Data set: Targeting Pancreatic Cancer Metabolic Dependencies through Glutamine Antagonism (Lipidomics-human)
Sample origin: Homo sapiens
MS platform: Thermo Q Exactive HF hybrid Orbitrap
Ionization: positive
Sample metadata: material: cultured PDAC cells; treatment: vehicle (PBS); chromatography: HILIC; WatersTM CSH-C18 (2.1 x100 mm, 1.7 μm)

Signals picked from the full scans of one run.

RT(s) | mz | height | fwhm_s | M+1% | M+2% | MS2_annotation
9 | 114.0666 | 1.1e7 | 12 | 4 | - |
9 | 96.0449 | 2.1e5 | 15 | - | - |
15 | 151.0966 | 2.4e5 | 13 | 4 | 4 |
19 | 114.0914 | 8.7e5 | 12 | - | - |
27 | 114.0916 | 8.8e5 | 32 | 5 | - |
36 | 128.9537 | 7.5e5 | 125 | - | - |
70 | 168.0690 | 2.3e5 | 95 | - | - |
97 | 102.1282 | 4.5e5 | 127 | - | - |
108 | 125.0712 | 2.2e5 | 142 | - | - |
121 | 162.9845 | 3.7e5 | 127 | 3 | 53 |
126 | 123.0406 | 3.4e5 | 127 | - | - |
126 | 97.9919 | 3.1e5 | 122 | - | - |
129 | 144.9822 | 3.1e6 | 136 | 4 | 46 |
129 | 203.2231 | 3.1e5 | 114 | - | - |
133 | 234.0770 | 8.1e5 | 7 | 4 | 3 |
133 | 250.0508 | 2.1e5 | 5 | - | - |
134 | 171.1128 | 9.4e5 | 131 | 6 | - | C8H15N2O2+
135 | 213.0984 | 5.3e5 | 16 | - | - |
135 | 214.0908 | 3.1e5 | 14 | 6 | - |
138 | 184.0729 | 4.4e5 | 6 | - | - |
140 | 339.2891 | 1.6e6 | 9 | 19 | - | C21H40O4 [M+H-H2O]+
140 | 311.2577 | 4.7e5 | 15 | 22 | - |
140 | 313.2732 | 4.0e5 | 11 | 20 | - |
140 | 605.5493 | 2.6e5 | 11 | 40 | - |
140 | 575.5021 | 2.4e5 | 19 | 43 | - |
141 | 577.5182 | 4.0e5 | 13 | 37 | 8 |
141 | 603.5335 | 3.4e5 | 17 | 45 | - |
141 | 610.5393 | 2.7e5 | 15 | 41 | - |
141 | 584.5235 | 2.1e5 | 15 | 37 | - |
141 | 612.5555 | 2.1e5 | 10 | 37 | - |
141 | 762.5266 | 2.0e5 | 17 | 42 | - |
143 | 538.5185 | 8.6e5 | 14 | 35 | - |
143 | 566.5496 | 6.7e5 | 14 | 37 | 9 |
144 | 362.2975 | 2.6e5 | 14 | 46 | - |
144 | 121.5244 | 2.3e5 | 8 | - | - |
146 | 654.3309 | 3.1e5 | 16 | 36 | - |
146 | 663.4520 | 2.4e5 | 14 | 42 | - |
146 | 540.4609 | 1.9e5 | 20 | 40 | - |
148 | 760.5839 | 1.7e7 | 23 | 40 | 9 | PC 34:1, C42H82NO8P [M+H]+
148 | 416.3727 | 3.5e6 | 19 | 21 | - |
148 | 184.0732 | 3.2e6 | 13 | 4 | - |
148 | 129.0546 | 2.4e6 | 19 | 5 | - | C6H9O3+
148 | 720.5892 | 2.1e6 | 25 | 44 | 11 | PC O-32:0, C40H82NO7P [M+H]+
148 | 101.0601 | 2.1e6 | 20 | - | - |
148 | 111.0443 | 1.1e6 | 22 | - | - |
148 | 83.0498 | 1.0e6 | 19 | - | - |
148 | 391.2835 | 9.8e5 | 17 | 22 | - |
148 | 147.0650 | 9.7e5 | 24 | - | - |
148 | 772.6197 | 6.7e5 | 25 | 53 | - |
148 | 770.6042 | 3.6e5 | 23 | 43 | - |
148 | 371.1835 | 3.5e5 | 19 | 25 | - |
148 | 124.9999 | 3.3e5 | 25 | - | - |
148 | 717.5605 | 2.9e5 | 24 | - | - |
148 | 768.5875 | 2.7e5 | 22 | 53 | - |
148 | 77.7508 | 2.5e5 | 13 | - | - |
148 | 504.3229 | 2.0e5 | 16 | 31 | - |
150 | 371.3152 | 6.7e7 | 17 | 25 | 2 | Di(2-ethylhexyl) adipate, C22H42O4 [M+H]+
150 | 732.5530 | 1.9e7 | 24 | 39 | 10 |
150 | 758.5686 | 1.2e7 | 22 | 39 | - |
150 | 786.5996 | 1.0e7 | 23 | 42 | 12 | PC 36:2, C44H84NO8P [M+H]+
150 | 388.3415 | 8.7e6 | 17 | 20 | 2 |
150 | 366.3728 | 7.4e6 | 20 | 20 | 2 |
150 | 718.5734 | 5.9e6 | 24 | 38 | - | PC O-32:1, C40H80NO7P [M+H]+
150 | 706.5371 | 5.0e6 | 24 | 38 | 8 | PC 30:0, C38H76NO8P [M+H]+
150 | 746.6046 | 3.8e6 | 23 | 41 | 9 |
150 | 259.1902 | 3.3e6 | 19 | 15 | - |
150 | 692.5576 | 2.3e6 | 24 | 38 | 10 | PC O-30:0, C38H78NO7P [M+H]+
150 | 744.5885 | 1.3e6 | 25 | 51 | - |
150 | 784.5836 | 9.6e5 | 25 | 48 | - |
150 | 440.3150 | 8.7e5 | 17 | 36 | - |
150 | 241.1796 | 8.2e5 | 19 | 12 | - |
150 | 437.4094 | 7.0e5 | 17 | 27 | - |
150 | 746.5692 | 5.6e5 | 25 | 58 | 11 |
150 | 814.6300 | 5.2e5 | 25 | 61 | 18 |
150 | 121.4815 | 4.3e5 | 13 | - | - |
150 | 409.3781 | 4.2e5 | 19 | 30 | - |
150 | 121.5255 | 3.6e5 | 11 | - | - |
150 | 756.5524 | 3.6e5 | 24 | 63 | - |
150 | 489.2262 | 2.9e5 | 17 | 30 | - |
150 | 387.3099 | 2.6e5 | 17 | - | - |
150 | 691.5446 | 2.6e5 | 19 | - | - |
150 | 77.7852 | 2.5e5 | 13 | - | - |
150 | 782.5683 | 2.3e5 | 23 | - | - |
150 | 690.5058 | 2.3e5 | 30 | 42 | - |
150 | 71.0855 | 2.2e5 | 17 | - | - |
150 | 340.3568 | 2.2e5 | 22 | - | - |
150 | 71.0862 | 2.0e5 | 22 | - | - |
150 | 465.4405 | 1.9e5 | 18 | 33 | - |
152 | 730.5369 | 3.2e6 | 22 | 43 | - |
152 | 362.3412 | 3.0e6 | 19 | 21 | - | C24H44NO+
152 | 364.3569 | 2.8e6 | 19 | 24 | - | C24H46NO+
152 | 425.3730 | 8.0e5 | 19 | 28 | - |
152 | 744.5531 | 6.8e5 | 25 | 48 | - |
152 | 718.5378 | 5.7e5 | 29 | 44 | - |
152 | 453.4041 | 5.5e5 | 19 | 30 | - |
152 | 449.2647 | 4.9e5 | 24 | 30 | - |
152 | 105.0700 | 4.3e5 | 9 | - | - | C8H9+
152 | 371.1872 | 3.9e5 | 19 | 23 | - |
152 | 772.5844 | 3.6e5 | 22 | 41 | - |
152 | 384.7715 | 2.7e5 | 20 | - | - |
152 | 384.2526 | 2.4e5 | 18 | - | - |
152 | 468.4404 | 2.1e5 | 20 | - | - |
152 | 296.2945 | 2.0e5 | 25 | - | - |
154 | 338.3412 | 1.9e7 | 22 | 21 | 2 |
154 | 312.3256 | 4.9e6 | 18 | 18 | 2 | C20H42NO+
154 | 704.5215 | 3.5e6 | 25 | 37 | - |
154 | 354.3362 | 3.4e6 | 18 | 19 | 3 | C22H44NO2+
154 | 352.3204 | 1.8e6 | 20 | 21 | - |
154 | 300.1985 | 1.4e6 | 16 | 28 | - |
154 | 678.5055 | 1.3e6 | 27 | 42 | 10 |
154 | 347.2476 | 7.1e5 | 22 | 28 | - |
154 | 504.3365 | 6.3e5 | 19 | 41 | - |
154 | 716.5569 | 5.5e5 | 24 | - | - |
154 | 397.3782 | 5.5e5 | 25 | 30 | - |
154 | 387.2786 | 5.0e5 | 17 | 29 | - |
154 | 716.5214 | 4.9e5 | 29 | 50 | - |
154 | 121.5265 | 4.1e5 | 15 | - | - |
154 | 440.4090 | 4.0e5 | 17 | 30 | - |
154 | 808.5832 | 3.4e5 | 18 | - | - |
154 | 77.7747 | 2.9e5 | 13 | - | - |
154 | 477.2962 | 2.9e5 | 22 | - | - |
154 | 794.6045 | 2.8e5 | 21 | - | - |
154 | 720.5515 | 2.2e5 | 20 | - | - |
154 | 174.1686 | 2.2e5 | 13 | - | - |
154 | 736.5741 | 2.1e5 | 23 | - | - |
154 | 398.3046 | 1.9e5 | 20 | - | - |
156 | 326.3050 | 8.2e6 | 20 | 17 | - |
156 | 284.2945 | 7.1e6 | 20 | 16 | 2 |
156 | 310.3100 | 2.7e6 | 18 | 19 | - |
156 | 350.3048 | 2.1e6 | 20 | 20 | - |
156 | 452.3210 | 1.5e6 | 16 | 25 | - |
156 | 360.3255 | 1.3e6 | 22 | 30 | - |
156 | 690.5415 | 5.7e5 | 24 | - | - |
156 | 336.3255 | 5.2e5 | 18 | 21 | - |
156 | 774.6358 | 4.0e5 | 27 | 49 | - |
156 | 77.7741 | 3.8e5 | 13 | - | - |
156 | 763.5928 | 3.1e5 | 20 | - | - |
156 | 256.8503 | 3.0e5 | 19 | 41 | - |
156 | 401.3409 | 2.4e5 | 28 | - | - |
156 | 352.3570 | 2.0e5 | 19 | - | - |
156 | 346.2734 | 2.0e5 | 20 | - | - |
157 | 174.1276 | 2.4e7 | 25 | 12 | 1 | 2,2,4-Trimethyl-1,2-dihydroquinoline, C12H15N [M+H]+
157 | 393.2852 | 1.8e6 | 18 | 18 | - |
157 | 308.2943 | 1.8e6 | 20 | 21 | - |
157 | 371.2480 | 1.1e6 | 18 | 25 | - |
157 | 376.2586 | 1.0e6 | 18 | 22 | - |
157 | 369.3468 | 9.1e5 | 22 | 22 | - |
157 | 282.2787 | 9.0e5 | 25 | 21 | - |
157 | 293.1905 | 6.3e5 | 18 | 32 | - |
157 | 391.3408 | 5.3e5 | 21 | - | - |
157 | 320.2579 | 4.8e5 | 22 | 27 | - |
157 | 279.1588 | 4.5e5 | 18 | 18 | - |
157 | 328.2478 | 4.5e5 | 18 | - | - |
157 | 405.2894 | 4.3e5 | 18 | 37 | - |
157 | 340.2842 | 4.0e5 | 20 | 22 | - |
157 | 416.2270 | 3.3e5 | 16 | - | - |
157 | 294.2788 | 2.6e5 | 16 | - | - |
157 | 368.1533 | 2.2e5 | 23 | - | - |
157 | 486.0227 | 2.2e5 | 25 | - | - |
157 | 223.0635 | 2.1e5 | 22 | - | - |
157 | 121.4604 | 2.1e5 | 14 | - | - |
157 | 144.0806 | 1.9e5 | 24 | - | - |
159 | 328.3206 | 1.2e7 | 26 | 18 | 2 |
159 | 348.2891 | 1.2e6 | 20 | 24 | - |
159 | 256.2631 | 7.5e5 | 24 | 17 | - |
159 | 298.3101 | 5.5e5 | 23 | - | - |
159 | 121.4824 | 4.3e5 | 16 | - | - |
159 | 408.3674 | 4.0e5 | 21 | - | - |
159 | 298.2739 | 3.3e5 | 19 | - | - |
159 | 77.7516 | 3.3e5 | 17 | - | - |
159 | 77.7734 | 3.0e5 | 13 | - | - |
159 | 77.7855 | 2.6e5 | 21 | - | - |
159 | 280.2631 | 2.6e5 | 22 | - | - |
159 | 121.5043 | 2.5e5 | 13 | - | - |
159 | 77.7399 | 2.4e5 | 18 | - | - |
159 | 177.1273 | 2.3e5 | 24 | - | - |
159 | 322.2734 | 1.9e5 | 21 | - | - |
161 | 300.2894 | 2.4e7 | 22 | 18 | - |
161 | 306.2787 | 1.5e6 | 20 | 20 | - |
161 | 279.2315 | 1.1e6 | 18 | 17 | - |
161 | 316.1362 | 1.1e6 | 20 | 21 | - |
161 | 270.2788 | 9.6e5 | 21 | 19 | - |
161 | 314.3047 | 5.2e5 | 23 | 25 | - |
161 | 277.7116 | 4.3e5 | 20 | - | - |
161 | 286.2372 | 3.6e5 | 18 | - | - |
161 | 277.2159 | 3.4e5 | 16 | - | - |
161 | 295.2266 | 2.8e5 | 18 | - | - |
161 | 121.0286 | 2.3e5 | 17 | - | - |
161 | 132.0808 | 2.3e5 | 23 | - | - |
161 | 299.2579 | 2.0e5 | 14 | - | - |
161 | 387.0411 | 2.0e5 | 11 | - | - |
161 | 121.5492 | 1.9e5 | 31 | - | - |
161 | 119.0857 | 1.9e5 | 20 | - | - |
163 | 387.1798 | 3.0e7 | 19 | 23 | 2 |
163 | 149.0233 | 1.9e7 | 16 | 7 | - |
163 | 404.2063 | 1.1e7 | 19 | 19 | 2 | C22H30NO6+
163 | 177.0545 | 7.2e6 | 14 | 7 | - |
163 | 267.1224 | 2.7e6 | 19 | 12 | - | C14H19O5+
163 | 223.0963 | 2.3e6 | 12 | 10 | - |
163 | 190.0498 | 1.4e6 | 14 | 12 | - | C10H8NO3+
